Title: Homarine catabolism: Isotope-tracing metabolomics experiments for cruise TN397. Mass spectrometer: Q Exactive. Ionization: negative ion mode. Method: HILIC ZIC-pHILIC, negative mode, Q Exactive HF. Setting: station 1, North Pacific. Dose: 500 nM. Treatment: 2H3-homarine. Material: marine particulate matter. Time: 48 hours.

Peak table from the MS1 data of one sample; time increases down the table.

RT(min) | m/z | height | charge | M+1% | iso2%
9.71 | 112.9982 | 1.7e5 | - | - | -
9.71 | 93.0195 | 4.9e4 | - | - | -
9.72 | 137.9396 | 1.8e5 | - | - | -
9.72 | 109.9409 | 4.3e4 | - | - | -
9.75 | 489.4915 | 3.8e4 | - | - | -
9.77 | 109.0396 | 3.7e5 | - | - | -
9.77 | 94.9239 | 3.4e5 | - | - | -
9.77 | 100.0029 | 4.1e4 | - | - | -
9.78 | 187.0971 | 5.3e4 | - | - | -
9.78 | 210.0592 | 3.5e4 | - | - | -
9.83 | 132.8668 | 5.9e4 | - | - | -
9.84 | 135.9441 | 4.4e5 | - | - | -
9.84 | 248.0535 | 2.5e5 | - | - | -
9.84 | 110.9249 | 2.2e5 | - | - | -
9.84 | 244.0826 | 1.2e5 | - | - | -
9.84 | 96.9210 | 7.6e4 | - | - | -
9.86 | 195.0438 | 3.6e4 | - | - | -
9.89 | 74.9390 | 3.5e5 | - | - | -
9.89 | 126.9025 | 7.6e4 | - | - | -
9.89 | 450.1402 | 4.6e4 | - | - | -
9.92 | 105.0182 | 5.4e4 | - | - | -
9.94 | 250.0488 | 6.9e4 | - | - | -
9.97 | 94.9239 | 3.6e5 | - | - | -
9.97 | 99.0188 | 8.4e4 | - | - | -
10.00 | 162.0956 | 5.6e4 | - | - | -
10.00 | 498.3252 | 3.5e4 | - | - | -
10.01 | 94.9239 | 3.5e5 | - | - | -
10.01 | 110.9249 | 2.5e5 | - | - | -
10.03 | 109.0396 | 3.3e5 | - | - | -
10.03 | 149.0447 | 1.0e5 | - | - | -
10.03 | 99.0187 | 6.4e4 | - | - | -
10.05 | 135.9441 | 3.9e5 | - | - | -
10.05 | 155.0106 | 3.9e4 | - | - | -
10.05 | 61.9982 | 3.6e4 | - | - | -
10.08 | 166.0628 | 3.9e4 | - | - | -
10.09 | 61.0166 | 1.5e5 | - | - | -
10.15 | 96.9206 | 5.9e4 | - | - | -
10.17 | 99.0188 | 1.0e5 | - | - | -
10.17 | 131.0008 | 3.9e4 | - | - | -
10.18 | 194.8035 | 3.8e4 | - | - | -
10.21 | 142.0401 | 3.5e4 | - | - | -
10.23 | 172.0066 | 3.9e4 | - | - | -
10.25 | 157.0512 | 1.8e5 | - | - | -
10.25 | 61.0167 | 1.7e5 | - | - | -
10.25 | 82.0286 | 9.3e4 | - | - | -
10.25 | 164.0457 | 5.4e4 | - | - | -
10.25 | 186.0433 | 4.9e4 | - | - | -
10.25 | 190.0729 | 4.3e4 | - | - | -
10.25 | 67.0289 | 4.0e4 | - | - | -
10.25 | 519.9870 | 3.5e4 | - | - | -
10.26 | 92.0243 | 3.8e5 | - | - | -
10.26 | 109.0396 | 3.7e5 | 1 | 7 | -
10.26 | 130.0400 | 2.5e5 | 1 | 10 | -
10.26 | 131.0353 | 2.3e5 | - | - | -
10.26 | 90.0086 | 1.5e5 | - | - | -
10.26 | 171.0669 | 1.5e5 | - | - | -
10.26 | 186.0779 | 1.1e5 | - | - | -
10.26 | 116.0243 | 1.1e5 | - | - | -
10.26 | 147.0667 | 1.0e5 | - | - | -
10.26 | 89.0134 | 9.4e4 | - | - | -
10.26 | 144.0558 | 8.3e4 | - | - | -
10.26 | 146.0715 | 6.9e4 | - | - | -
10.26 | 177.0776 | 6.3e4 | - | - | -
10.26 | 173.0461 | 6.2e4 | - | - | -
10.26 | 187.0618 | 5.9e4 | - | - | -
10.26 | 133.0397 | 5.7e4 | - | - | -
10.26 | 161.0824 | 5.1e4 | - | - | -
10.26 | 162.0778 | 4.5e4 | - | - | -
10.26 | 174.0777 | 4.2e4 | - | - | -
10.26 | 216.0889 | 3.7e4 | - | - | -
10.26 | 210.0781 | 3.6e4 | - | - | -
10.26 | 185.0826 | 3.5e4 | - | - | -
10.31 | 154.0170 | 1.0e5 | - | - | -
10.31 | 96.9210 | 6.4e4 | - | - | -
10.34 | 135.9441 | 3.6e5 | - | - | -
10.34 | 405.9923 | 3.5e4 | - | - | -
10.34 | 115.0291 | 3.5e4 | - | - | -
10.35 | 94.9239 | 3.5e5 | - | - | -
10.35 | 184.0622 | 5.3e4 | - | - | -
10.35 | 465.9855 | 4.1e4 | - | - | -
10.40 | 385.4820 | 3.7e4 | - | - | -
10.42 | 358.9803 | 9.5e4 | - | - | -
10.43 | 110.9249 | 3.3e5 | - | - | -
10.43 | 127.9424 | 8.3e4 | - | - | -
10.43 | 353.9875 | 6.4e4 | - | - | -
10.43 | 302.9810 | 4.6e4 | - | - | -
10.47 | 167.0203 | 1.8e5 | - | - | -
10.47 | 514.9942 | 4.2e4 | - | - | -
10.48 | 407.9892 | 9.5e4 | - | - | -
10.48 | 489.4914 | 7.0e4 | - | - | -
10.48 | 838.6723 | 4.7e4 | - | - | -
10.50 | 252.9734 | 7.6e4 | - | - | -
10.50 | 694.6676 | 5.6e4 | - | - | -
10.50 | 434.4909 | 4.0e4 | - | - | -
10.51 | 245.0431 | 1.9e5 | - | - | -
10.51 | 146.9661 | 5.2e4 | - | - | -
10.51 | 458.9956 | 3.7e4 | - | - | -
10.53 | 65.9973 | 1.2e5 | - | - | -
10.53 | 99.0188 | 8.0e4 | - | - | -
10.54 | 132.8854 | 3.8e5 | - | - | -
10.54 | 487.4942 | 4.3e4 | - | - | -
10.54 | 840.0031 | 4.1e4 | - | - | -
10.54 | 160.0610 | 3.7e4 | - | - | -
10.54 | 119.0895 | 3.4e4 | - | - | -
10.56 | 303.9798 | 2.2e5 | - | - | -
10.56 | 106.9216 | 1.9e5 | - | - | -
10.56 | 122.0349 | 1.3e5 | - | - | -
10.56 | 135.0288 | 1.2e5 | - | - | -
10.56 | 515.9928 | 9.5e4 | - | - | -
10.56 | 597.4949 | 8.3e4 | - | - | -
10.56 | 490.4899 | 8.2e4 | - | - | -
10.56 | 695.3333 | 7.4e4 | - | - | -
10.56 | 110.9157 | 6.8e4 | - | - | -
10.56 | 621.9988 | 5.3e4 | - | - | -
10.56 | 381.4877 | 4.8e4 | - | - | -
10.56 | 544.4911 | 4.7e4 | - | - | -
10.56 | 498.9910 | 4.5e4 | - | - | -
10.56 | 492.4869 | 4.1e4 | - | - | -
10.56 | 839.0050 | 3.9e4 | 3 | 77 | -
10.57 | 163.0796 | 4.4e5 | 1 | 7 | -
10.57 | 356.9831 | 1.9e5 | - | - | -
10.57 | 464.9864 | 1.5e5 | - | - | -
10.57 | 332.4786 | 4.9e4 | - | - | -
10.57 | 384.4832 | 4.8e4 | - | - | -
10.57 | 599.4916 | 4.7e4 | - | - | -
10.57 | 783.0070 | 4.2e4 | 1 | 65 | -
10.57 | 552.6597 | 4.1e4 | - | - | -
10.57 | 730.0039 | 3.8e4 | - | - | -
10.59 | 383.4848 | 7.5e4 | - | - | -
10.59 | 408.9879 | 5.9e4 | - | - | -
10.60 | 184.0068 | 2.3e5 | - | - | -
10.60 | 277.0930 | 1.8e5 | 1 | 12 | -
10.60 | 246.9822 | 1.6e5 | - | - | -
10.60 | 330.4815 | 1.5e5 | - | - | -
10.60 | 517.9898 | 7.8e4 | - | - | -
10.60 | 676.9991 | 6.0e4 | - | - | -
10.60 | 145.0689 | 6.0e4 | - | - | -
10.60 | 595.4975 | 4.9e4 | - | - | -
10.60 | 513.9957 | 4.6e4 | - | - | -
10.62 | 329.4829 | 2.1e5 | - | - | -
10.62 | 108.9187 | 2.0e5 | - | - | -
10.62 | 250.9764 | 1.7e5 | - | - | -
10.62 | 328.4844 | 1.5e5 | - | - | -
10.62 | 355.9845 | 1.4e5 | - | - | -
10.62 | 91.9655 | 1.3e5 | - | - | -
10.62 | 331.4801 | 1.1e5 | - | - | -
10.62 | 199.9697 | 1.1e5 | - | - | -
10.62 | 357.9817 | 9.8e4 | - | - | -
10.62 | 461.9913 | 9.4e4 | - | - | -
10.62 | 623.9962 | 7.0e4 | - | - | -
10.62 | 622.9979 | 6.7e4 | - | - | -
10.62 | 437.4862 | 6.2e4 | - | - | -
10.62 | 596.4966 | 6.0e4 | - | - | -
10.62 | 570.9931 | 4.9e4 | - | - | -
10.62 | 837.3406 | 4.7e4 | - | - | -
10.62 | 543.4933 | 4.6e4 | - | - | -
10.62 | 519.9873 | 4.2e4 | - | - | -
10.62 | 594.4988 | 3.9e4 | - | - | -
10.62 | 697.3303 | 3.6e4 | - | - | -
10.64 | 123.9482 | 2.6e5 | - | - | -
10.64 | 301.9828 | 2.6e5 | - | - | -
10.64 | 462.9898 | 2.0e5 | 1 | 50 | -
10.64 | 109.0396 | 1.7e5 | - | - | -
10.64 | 354.9860 | 1.5e5 | - | - | -
10.64 | 409.9862 | 1.4e5 | - | - | -
10.64 | 460.9927 | 1.3e5 | - | - | -
10.64 | 299.9857 | 1.3e5 | - | - | -
10.64 | 305.9769 | 1.1e5 | - | - | -
10.64 | 127.9423 | 9.2e4 | - | - | -
10.64 | 411.9833 | 8.3e4 | - | - | -
10.64 | 382.4861 | 7.6e4 | - | - | -
10.64 | 838.0061 | 7.1e4 | - | - | -
10.64 | 836.0092 | 6.9e4 | - | - | -
10.64 | 96.9210 | 6.7e4 | - | - | -
10.64 | 542.4945 | 6.0e4 | - | - | -
10.64 | 466.9837 | 6.0e4 | - | - | -
10.64 | 598.4939 | 5.7e4 | - | - | -
10.64 | 435.4893 | 5.6e4 | - | - | -
10.64 | 516.9912 | 5.2e4 | 3 | 58 | -
10.64 | 624.9948 | 4.8e4 | - | - | -
10.64 | 621.0003 | 4.6e4 | - | - | -
10.64 | 203.0558 | 4.4e4 | - | - | -
10.64 | 571.9920 | 4.3e4 | - | - | -
10.64 | 785.0036 | 3.9e4 | - | - | -
10.64 | 352.9892 | 3.9e4 | - | - | -
10.65 | 144.9690 | 3.9e5 | - | - | -
10.65 | 125.9453 | 2.8e5 | - | - | -
10.65 | 436.4877 | 6.7e4 | - | - | -
10.65 | 410.9848 | 6.5e4 | - | - | -
10.65 | 568.9962 | 5.7e4 | - | - | -
10.65 | 438.4850 | 4.2e4 | - | - | -
10.67 | 327.4859 | 7.2e4 | - | - | -
10.67 | 569.9942 | 4.9e4 | - | - | -
10.67 | 112.9845 | 4.1e4 | - | - | -
10.68 | 491.4883 | 7.0e4 | - | - | -
10.68 | 625.9934 | 6.4e4 | - | - | -
10.68 | 174.0766 | 6.2e4 | - | - | -
10.68 | 837.0078 | 4.4e4 | - | - | -
10.68 | 497.6597 | 3.5e4 | - | - | -
10.70 | 305.0880 | 1.2e5 | - | - | -
